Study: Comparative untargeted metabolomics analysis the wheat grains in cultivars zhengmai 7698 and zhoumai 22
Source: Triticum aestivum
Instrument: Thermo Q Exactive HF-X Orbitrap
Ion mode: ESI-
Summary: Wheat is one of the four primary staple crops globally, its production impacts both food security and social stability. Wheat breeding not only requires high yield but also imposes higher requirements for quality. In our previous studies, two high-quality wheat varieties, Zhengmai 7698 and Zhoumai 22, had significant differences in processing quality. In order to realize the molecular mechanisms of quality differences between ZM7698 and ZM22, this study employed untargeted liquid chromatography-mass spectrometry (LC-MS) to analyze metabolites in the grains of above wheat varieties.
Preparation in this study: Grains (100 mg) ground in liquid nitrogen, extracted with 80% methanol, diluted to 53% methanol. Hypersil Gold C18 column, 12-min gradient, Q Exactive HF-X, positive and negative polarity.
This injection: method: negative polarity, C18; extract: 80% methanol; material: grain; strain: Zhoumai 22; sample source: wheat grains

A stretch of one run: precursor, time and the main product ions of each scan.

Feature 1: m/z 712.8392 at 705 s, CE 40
| m/z | rel. int. |
|---|---|
| 83.0779 | 13 |
| 260.0931 | 17 |
| 300.9859 | 100 |
| 312.1476 | 17 |
| 405.4096 | 14 |
| 435.3297 | 15 |
| 710.4696 | 35 |

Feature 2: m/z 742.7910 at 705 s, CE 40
| m/z | rel. int. |
|---|---|
| 78.9580 | 10 |
| 255.2329 | 38 |
| 279.2011 | 4 |
| 279.2329 | 100 |
| 480.3169 | 5 |

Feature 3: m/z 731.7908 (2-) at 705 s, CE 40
| m/z | rel. int. |
|---|---|
| 148.0782 | 13 |
| 163.8239 | 13 |
| 174.9544 | 16 |
| 241.2167 | 43 |
| 279.2336 | 82 |
| 300.9618 | 23 |
| 301.0038 | 100 |
| 438.5997 | 15 |
| 490.9501 | 14 |
| 566.7203 | 15 |
| 696.7466 | 14 |
| 710.2147 | 31 |
| 811.4183 | 14 |
| 945.5776 | 17 |

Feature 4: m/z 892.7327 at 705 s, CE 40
| m/z | rel. int. |
|---|---|
| 104.9364 | 35 |
| 201.8001 | 30 |
| 300.9583 | 58 |
| 301.0089 | 100 |
| 501.9781 | 32 |
| 600.6758 | 41 |
| 638.6511 | 35 |

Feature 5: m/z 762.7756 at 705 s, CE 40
| m/z | rel. int. |
|---|---|
| 77.9820 | 9 |
| 146.9616 | 18 |
| 166.8897 | 10 |
| 174.9574 | 19 |
| 300.9969 | 100 |
| 304.9205 | 12 |
| 710.8015 | 34 |

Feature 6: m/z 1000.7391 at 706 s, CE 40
| m/z | rel. int. |
|---|---|
| 78.9579 | 15 |
| 152.9965 | 5 |
| 279.2330 | 100 |
| 300.9749 | 10 |
| 301.0170 | 6 |
| 698.5012 | 4 |
| 1000.7393 | 69 |

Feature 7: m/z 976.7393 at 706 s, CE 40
| m/z | rel. int. |
|---|---|
| 78.9584 | 22 |
| 152.9952 | 6 |
| 174.9555 | 6 |
| 215.1714 | 24 |
| 215.1977 | 37 |
| 217.9258 | 6 |
| 255.2338 | 41 |
| 279.2333 | 100 |
| 300.9984 | 20 |
| 446.2534 | 6 |
| 892.5674 | 6 |
| 976.7378 | 82 |

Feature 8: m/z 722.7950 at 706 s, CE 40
| m/z | rel. int. |
|---|---|
| 300.9941 | 100 |
| 606.7021 | 14 |
| 621.9471 | 12 |
| 638.6535 | 13 |
| 710.5559 | 28 |

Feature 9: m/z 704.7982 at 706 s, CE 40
| m/z | rel. int. |
|---|---|
| 174.9560 | 49 |
| 300.9836 | 100 |
| 367.9374 | 44 |
| 389.6620 | 44 |
| 409.3485 | 45 |
| 465.4346 | 44 |
| 497.1782 | 41 |
| 505.8745 | 43 |
| 536.2610 | 49 |

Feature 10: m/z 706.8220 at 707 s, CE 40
| m/z | rel. int. |
|---|---|
| 57.0366 | 18 |
| 113.9428 | 21 |
| 146.9606 | 24 |
| 174.9570 | 60 |
| 205.9661 | 23 |
| 300.9830 | 100 |
| 304.9183 | 44 |
| 434.8765 | 49 |
| 594.3646 | 26 |
| 620.9244 | 24 |

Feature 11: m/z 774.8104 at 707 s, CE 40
| m/z | rel. int. |
|---|---|
| 174.9550 | 36 |
| 301.0037 | 100 |
| 389.6949 | 35 |
| 604.8356 | 34 |

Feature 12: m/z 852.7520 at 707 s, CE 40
| m/z | rel. int. |
|---|---|
| 81.0062 | 16 |
| 300.9855 | 100 |
| 710.3793 | 28 |
| 739.8424 | 15 |

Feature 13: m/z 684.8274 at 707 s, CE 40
| m/z | rel. int. |
|---|---|
| 174.9561 | 46 |
| 251.7368 | 40 |
| 300.9628 | 38 |
| 301.0103 | 100 |
| 394.1820 | 41 |
| 537.9249 | 45 |
| 647.1588 | 34 |

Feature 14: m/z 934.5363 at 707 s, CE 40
| m/z | rel. int. |
|---|---|
| 160.8297 | 27 |
| 174.9580 | 29 |
| 190.9014 | 28 |
| 300.9694 | 100 |
| 301.0125 | 84 |
| 710.0068 | 47 |
| 710.1232 | 32 |
| 766.0698 | 30 |

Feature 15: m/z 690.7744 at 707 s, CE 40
| m/z | rel. int. |
|---|---|
| 76.0173 | 21 |
| 108.9713 | 22 |
| 198.0952 | 24 |
| 255.2343 | 31 |
| 297.2509 | 22 |
| 300.9773 | 100 |
| 357.9605 | 27 |

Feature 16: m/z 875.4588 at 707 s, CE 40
| m/z | rel. int. |
|---|---|
| 125.9368 | 8 |
| 180.9236 | 9 |
| 214.9264 | 100 |
| 281.1305 | 8 |
| 300.9659 | 17 |
| 301.0069 | 22 |
| 804.1783 | 8 |

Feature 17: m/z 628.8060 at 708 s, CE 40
| m/z | rel. int. |
|---|---|
| 164.9283 | 15 |
| 255.3026 | 13 |
| 300.9846 | 100 |
| 316.8355 | 14 |
| 539.1642 | 14 |
| 552.1694 | 12 |
| 624.2643 | 14 |

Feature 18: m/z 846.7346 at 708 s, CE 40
| m/z | rel. int. |
|---|---|
| 265.8564 | 11 |
| 300.9850 | 100 |
| 494.9480 | 11 |
| 573.0632 | 14 |
| 711.4837 | 31 |
| 723.0223 | 11 |

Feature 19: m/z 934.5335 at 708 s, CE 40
| m/z | rel. int. |
|---|---|
| 67.0090 | 22 |
| 120.8510 | 25 |
| 132.9921 | 26 |
| 174.9557 | 39 |
| 300.9680 | 79 |
| 301.0099 | 100 |
| 333.8634 | 26 |
| 362.7701 | 31 |
| 513.2724 | 29 |
| 711.0160 | 41 |
| 711.1385 | 36 |

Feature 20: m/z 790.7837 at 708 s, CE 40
| m/z | rel. int. |
|---|---|
| 300.9651 | 86 |
| 301.0140 | 100 |
| 334.1327 | 47 |
| 354.0270 | 59 |
| 514.8405 | 50 |
| 562.1300 | 52 |

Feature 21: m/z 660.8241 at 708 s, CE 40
| m/z | rel. int. |
|---|---|
| 64.0126 | 14 |
| 74.9137 | 14 |
| 300.9931 | 100 |
| 328.0451 | 13 |
| 340.0620 | 12 |
| 499.8101 | 14 |

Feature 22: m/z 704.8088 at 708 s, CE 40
| m/z | rel. int. |
|---|---|
| 120.0417 | 30 |
| 140.8996 | 29 |
| 271.0954 | 30 |
| 279.2053 | 28 |
| 300.9693 | 84 |
| 301.0126 | 100 |
| 387.9644 | 29 |

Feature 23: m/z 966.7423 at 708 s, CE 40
| m/z | rel. int. |
|---|---|
| 99.0464 | 5 |
| 213.7566 | 100 |
| 300.9951 | 29 |
| 833.4130 | 6 |

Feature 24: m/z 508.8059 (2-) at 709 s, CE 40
| m/z | rel. int. |
|---|---|
| 146.9603 | 41 |
| 174.9554 | 100 |
| 304.9142 | 88 |
| 372.9014 | 10 |

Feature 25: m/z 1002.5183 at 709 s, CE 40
| m/z | rel. int. |
|---|---|
| 78.9583 | 23 |
| 132.8260 | 15 |
| 135.9929 | 16 |
| 145.0450 | 15 |
| 279.2322 | 100 |
| 280.2393 | 16 |
| 280.3157 | 14 |
| 281.2514 | 17 |
| 300.9865 | 68 |
| 301.0415 | 16 |
| 710.8617 | 12 |

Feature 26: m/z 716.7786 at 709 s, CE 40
| m/z | rel. int. |
|---|---|
| 59.0130 | 15 |
| 146.9621 | 16 |
| 148.0576 | 13 |
| 174.9565 | 26 |
| 300.9976 | 100 |
| 497.6714 | 14 |
| 526.1330 | 13 |
| 709.8857 | 22 |

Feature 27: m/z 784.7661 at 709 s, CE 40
| m/z | rel. int. |
|---|---|
| 92.9081 | 20 |
| 218.5305 | 100 |
| 218.5563 | 37 |
| 527.9001 | 30 |

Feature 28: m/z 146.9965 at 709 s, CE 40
| m/z | rel. int. |
|---|---|
| 87.1068 | 8 |
| 90.9707 | 12 |
| 118.9653 | 100 |
| 132.8624 | 10 |
| 132.9816 | 14 |

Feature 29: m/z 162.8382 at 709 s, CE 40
| m/z | rel. int. |
|---|---|
| 92.9956 | 1 |
| 118.9914 | 2 |
| 132.9827 | 1 |
| 134.9780 | 1 |
| 134.9871 | 1 |
| 142.9919 | 1 |
| 162.8383 | 100 |

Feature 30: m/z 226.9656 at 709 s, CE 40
| m/z | rel. int. |
|---|---|
| 70.9982 | 5 |
| 86.9934 | 7 |
| 92.9955 | 4 |
| 102.9877 | 13 |
| 110.9746 | 23 |
| 114.9875 | 15 |
| 130.9826 | 83 |
| 142.9933 | 8 |
| 158.9777 | 100 |
| 163.0005 | 7 |
| 178.9944 | 6 |
| 206.9895 | 7 |
